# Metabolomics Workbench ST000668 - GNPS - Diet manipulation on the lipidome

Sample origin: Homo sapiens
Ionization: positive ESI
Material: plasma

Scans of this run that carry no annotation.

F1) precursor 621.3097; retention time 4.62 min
215.1421(18)
223.0507(51)
241.0616(10)
271.2049(36)
279.1130(52)
335.1770(55)
361.0956(18)
397.0587(15)
417.1587(249)
433.1521(22)
453.1224(64)
509.1835(216)
565.2472(145)
569.2432(10)
621.3103(999)

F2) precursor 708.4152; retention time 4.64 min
88.1130(129)
643.2914(335)
708.4148(999)

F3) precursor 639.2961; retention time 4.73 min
223.0517(68)
271.2056(48)
272.2091(60)
279.1147(79)
280.1179(62)
335.1771(86)
336.1811(107)
453.1224(93)
454.1264(134)
509.1845(248)
510.1877(460)
565.2477(116)
566.2496(527)
621.3104(127)
622.3120(999)
623.3594(57)
623.9415(73)
624.1354(52)

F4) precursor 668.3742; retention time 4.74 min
622.3130(55)
623.3158(171)
644.2954(999)
668.3738(223)

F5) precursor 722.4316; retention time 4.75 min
102.1283(218)
184.0732(165)
509.1861(35)
565.2485(30)
621.3104(551)
623.3151(41)
644.2931(79)
668.3718(46)
673.5275(582)
722.4286(999)

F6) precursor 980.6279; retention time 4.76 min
184.0724(119)
621.3097(88)
643.2922(999)
722.4299(156)
804.5533(744)
822.5646(771)
980.6270(362)

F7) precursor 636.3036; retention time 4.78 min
215.1423(61)
223.0512(426)
241.0608(70)
271.2047(136)
279.1137(268)
297.1229(55)
335.1756(90)
377.0931(44)
397.0581(127)
433.1514(141)
453.1212(502)
509.1837(999)
565.2444(216)
569.2390(41)
621.3084(913)

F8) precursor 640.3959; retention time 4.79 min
510.1879(112)
511.1908(215)
566.2497(49)
567.2532(207)
622.3120(53)
623.3138(999)

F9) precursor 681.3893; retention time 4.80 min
509.1845(176)
565.2471(142)
621.3088(999)
623.3151(81)

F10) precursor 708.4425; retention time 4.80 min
88.1133(999)
453.1207(59)
509.1839(244)
565.2450(185)
621.3087(850)
681.3684(93)
706.1450(53)

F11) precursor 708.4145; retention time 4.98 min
88.1135(112)
643.2940(117)
706.1519(7)
708.4170(999)

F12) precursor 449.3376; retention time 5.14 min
59.0622(999)
284.2927(55)
354.3734(612)
445.3692(206)
449.3416(202)

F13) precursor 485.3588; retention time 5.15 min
174.1479(73)
325.3104(171)
354.3719(134)
449.3345(105)
458.4194(999)
485.3601(350)

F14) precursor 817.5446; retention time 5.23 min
149.0229(105)
184.0728(799)
217.1572(71)
219.1737(371)
279.1583(97)
346.1748(64)
383.3307(121)
391.2834(320)
413.2634(529)
436.3424(188)
478.3889(125)
515.4588(71)
564.3389(205)
639.4557(115)
688.3878(94)
697.5276(118)
698.5245(379)
744.4608(77)
758.5680(999)
792.5828(420)
810.5987(909)
817.5486(387)

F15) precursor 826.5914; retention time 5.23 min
184.0726(298)
391.2821(43)
413.2659(57)
436.3435(50)
641.5111(91)
698.5253(42)
758.5664(156)
765.5016(137)
792.5872(89)
806.5660(412)
808.5850(349)
810.5972(137)
817.5543(94)
824.5760(999)
826.5895(408)

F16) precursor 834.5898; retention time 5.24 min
184.0725(388)
391.2855(45)
436.3433(43)
492.4760(59)
641.5110(109)
698.5312(66)
758.5643(166)
765.5023(136)
792.5857(99)
806.5681(401)
808.5812(861)
810.5990(126)
816.5837(75)
817.5469(114)
824.5759(999)
826.5899(622)
834.5953(225)

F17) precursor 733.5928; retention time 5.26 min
184.0728(730)
654.4253(141)
675.5421(999)
701.5569(503)
713.4990(586)
728.5214(908)
733.5867(317)

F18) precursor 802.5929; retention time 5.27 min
184.0726(324)
675.5428(207)
701.5563(48)
713.4985(48)
728.5212(85)
733.5861(66)
784.5853(999)
802.5956(647)

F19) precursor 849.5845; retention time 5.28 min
184.0733(154)
675.5437(52)
784.5842(999)
790.5059(46)
802.5945(547)
849.5801(349)

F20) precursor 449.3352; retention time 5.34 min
59.0622(999)
165.0893(78)
340.3564(281)
340.3855(41)

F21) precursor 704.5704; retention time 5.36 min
184.0727(250)
185.0761(86)
186.0768(65)
514.4595(272)
638.4521(345)
675.5427(507)
678.5055(222)
697.5248(999)
704.5683(585)

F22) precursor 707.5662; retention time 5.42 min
184.0720(13)
494.4884(19)
500.4797(24)
518.4918(21)
524.4994(153)
648.4916(251)
707.5649(999)

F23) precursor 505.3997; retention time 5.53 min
59.0620(127)
165.0903(73)
429.3719(815)
431.3559(64)
431.3811(55)
447.3466(95)
447.3819(52)
469.3238(120)
469.3652(999)
492.4054(91)
492.4369(86)
505.3976(44)

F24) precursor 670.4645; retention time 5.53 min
119.0847(395)
429.3727(550)
431.3786(63)
447.3497(78)
469.3636(999)
492.3985(67)
492.4372(58)
505.3958(45)
653.4426(269)
670.4667(109)

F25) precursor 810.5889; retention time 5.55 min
184.0719(275)
299.0601(85)
355.0681(175)
359.0287(73)
371.0985(192)
429.0879(77)
445.1190(85)
503.1047(55)
689.5586(334)
697.5215(63)
727.5114(57)
727.5734(327)
741.1965(42)
754.5347(999)
776.2277(345)
776.5207(249)
776.5728(80)
792.5845(125)
810.5967(288)

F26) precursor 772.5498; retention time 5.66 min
184.0721(453)
566.4893(199)
690.4811(289)
712.5424(85)
721.5818(602)
749.5540(999)
766.5363(799)
772.5468(825)

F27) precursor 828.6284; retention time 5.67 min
184.0724(296)
772.5477(47)
774.5602(228)
778.5366(999)
810.5959(467)

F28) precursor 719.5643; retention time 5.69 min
184.0722(632)
383.1404(33)
439.2008(112)
495.2636(72)
551.3246(234)
719.5688(999)

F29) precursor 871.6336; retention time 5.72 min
806.5052(736)
844.5847(999)
871.6216(160)

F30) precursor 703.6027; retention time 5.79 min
184.0735(912)
689.5607(999)

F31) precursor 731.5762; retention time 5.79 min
184.0732(999)
185.0757(130)
689.5584(80)
703.5739(118)
704.5715(147)
715.5746(448)

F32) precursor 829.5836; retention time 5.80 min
219.1745(330)
784.5247(26)
801.5537(125)
829.5840(999)

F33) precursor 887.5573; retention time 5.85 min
184.0720(313)
556.5290(59)
627.5332(349)
692.5214(269)
692.5768(41)
700.5788(72)
718.5350(999)
718.5879(671)

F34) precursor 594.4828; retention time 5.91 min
104.1075(33)
124.9983(21)
137.0569(22)
139.0752(99)
149.1311(26)
165.0557(36)
165.0919(28)
177.0923(23)
184.0725(35)
189.1275(29)
203.1513(25)
204.1328(24)
217.1239(37)
289.2852(33)
307.3006(110)
417.3678(30)
428.3829(28)
445.3680(516)
594.4824(999)

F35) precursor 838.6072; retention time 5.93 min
184.0725(195)
595.4683(86)
719.4614(107)
757.5569(314)
778.5351(823)
780.5530(999)
838.6069(249)

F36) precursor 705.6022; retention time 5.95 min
184.0731(999)
185.0759(241)
186.0773(97)

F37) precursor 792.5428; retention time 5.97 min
184.0730(592)
780.5536(790)
792.5535(999)

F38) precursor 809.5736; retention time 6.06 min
184.0724(295)
185.0755(51)
186.0776(33)
756.5532(317)
776.5784(809)
809.5792(999)

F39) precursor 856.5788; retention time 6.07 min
184.0723(280)
756.5512(107)
776.5780(297)
809.5784(874)
856.5843(999)

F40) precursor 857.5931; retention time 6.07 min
184.0722(472)
185.0751(34)
756.5518(114)
776.5791(207)
809.5770(627)
857.5859(999)

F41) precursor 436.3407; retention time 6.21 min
57.0730(40)
71.0857(56)
121.0289(52)
149.0225(999)
167.0319(158)
279.1573(85)
279.1649(57)
391.2884(387)
436.3434(422)

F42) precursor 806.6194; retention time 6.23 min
124.9993(52)
184.0725(999)
184.9596(54)
185.0652(41)
803.9871(186)

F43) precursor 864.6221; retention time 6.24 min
184.0731(189)
806.5706(999)
864.6246(133)

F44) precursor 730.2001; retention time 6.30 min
184.0729(999)
185.0753(60)
717.5886(306)

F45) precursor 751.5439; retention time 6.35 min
184.0719(217)
185.0756(64)
359.2569(134)
364.2603(61)
579.5309(264)
581.4876(54)
722.5557(999)

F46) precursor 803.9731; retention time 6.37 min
184.0719(182)
581.5361(62)
621.4819(55)
745.4733(65)
758.5647(61)
770.5649(999)
782.5630(109)
783.5659(52)

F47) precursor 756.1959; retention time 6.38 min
184.0724(648)
720.5511(999)

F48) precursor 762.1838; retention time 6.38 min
124.9999(41)
184.0732(999)
185.0760(162)
186.0770(49)
758.5665(77)
759.5715(346)

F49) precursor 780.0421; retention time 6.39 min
184.0723(629)
185.0752(116)
186.0767(70)
597.4843(106)
721.4747(132)
758.5671(399)
759.5701(845)
760.5721(237)
761.5767(618)
762.5792(999)

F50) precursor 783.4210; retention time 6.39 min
124.9992(41)
184.0726(999)
185.0753(280)
780.5492(54)
781.0627(108)

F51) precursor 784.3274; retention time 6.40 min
184.0728(999)
185.0757(218)
186.0769(62)
782.0596(42)

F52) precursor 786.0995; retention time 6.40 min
184.0729(486)
185.0759(120)
186.0771(56)
783.5691(49)
784.5763(999)

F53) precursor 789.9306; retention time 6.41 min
184.0725(332)
185.0758(89)
186.0770(50)
649.5167(77)
784.5762(716)
785.5801(840)
786.5842(999)

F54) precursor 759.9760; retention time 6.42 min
86.0975(47)
124.9997(113)
184.0729(999)
184.9601(66)
185.0753(482)
186.0774(57)
757.1427(119)

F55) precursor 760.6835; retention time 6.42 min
184.0731(999)
185.0758(407)
186.0776(197)
758.1420(89)

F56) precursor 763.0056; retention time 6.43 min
184.0732(851)
185.0764(300)
186.0775(168)
760.5765(999)

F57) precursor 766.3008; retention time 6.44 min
184.0727(682)
185.0758(77)
186.0784(69)
625.5154(505)
758.5698(702)
760.5764(765)
762.5816(999)
763.5840(243)

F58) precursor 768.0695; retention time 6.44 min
184.0729(520)
185.0759(53)
579.5341(451)
625.5166(215)
758.5694(935)
759.5734(999)
760.5739(700)
762.5825(139)
763.5876(41)
766.5693(512)

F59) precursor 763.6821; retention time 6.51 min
184.0718(61)
575.5015(999)
716.5204(614)

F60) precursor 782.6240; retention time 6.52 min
124.9993(51)
184.0725(999)
184.9600(50)
780.0619(137)
